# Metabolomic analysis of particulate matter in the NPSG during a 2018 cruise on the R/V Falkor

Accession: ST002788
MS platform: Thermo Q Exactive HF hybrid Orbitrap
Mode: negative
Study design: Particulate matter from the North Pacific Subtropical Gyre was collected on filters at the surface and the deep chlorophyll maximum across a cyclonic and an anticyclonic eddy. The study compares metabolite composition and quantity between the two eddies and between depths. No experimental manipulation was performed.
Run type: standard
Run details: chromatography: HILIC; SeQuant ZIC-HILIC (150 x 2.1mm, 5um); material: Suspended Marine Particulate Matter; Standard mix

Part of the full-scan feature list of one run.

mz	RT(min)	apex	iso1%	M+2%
60.967	16.48	3.7e5	-	-
69.008	16.48	2.6e5	-	-
121.028	16.48	1.7e5	-	-
84.019	16.48	1.6e5	-	-
110.043	16.48	1.2e5	-	-
110.024	16.50	1.1e5	-	-
219.088	16.50	1.0e5	-	-
60.957	16.51	2.0e5	-	-
310.898	16.51	1.3e5	-	-
61.027	16.53	2.1e5	-	-
60.974	16.53	1.5e5	-	-
162.067	16.54	4.4e5	-	-
158.046	16.54	1.2e5	-	-
156.056	16.54	1.2e5	-	-
210.078	16.54	1.2e5	-	-
151.050	16.54	1.1e5	-	-
133.059	16.54	1.1e5	-	-
146.071	16.56	1.6e5	-	-
174.940	16.56	1.4e5	-	-
108.039	16.56	1.1e5	-	-
136.939	16.59	3.4e5	-	-
149.994	16.59	1.4e5	-	-
191.093	16.59	1.3e5	-	-
203.093	16.59	1.3e5	-	-
188.057	16.59	1.2e5	-	-
166.054	16.59	1.2e5	-	-
101.023	16.60	1.5e5	-	-
90.009	16.62	4.8e5	-	-
60.967	16.62	4.3e5	-	-
61.017	16.62	4.1e5	-	-
89.013	16.62	1.6e5	-	-
85.028	16.62	1.4e5	-	-
134.981	16.63	7.6e5	-	-
61.036	16.63	1.8e5	-	-
60.870	16.65	5.9e5	-	-
227.276	16.65	2.0e5	-	-
117.019	16.65	1.5e5	-	-
127.039	16.65	1.5e5	-	-
227.273	16.67	1.9e5	-	-
61.009	16.67	1.5e5	-	-
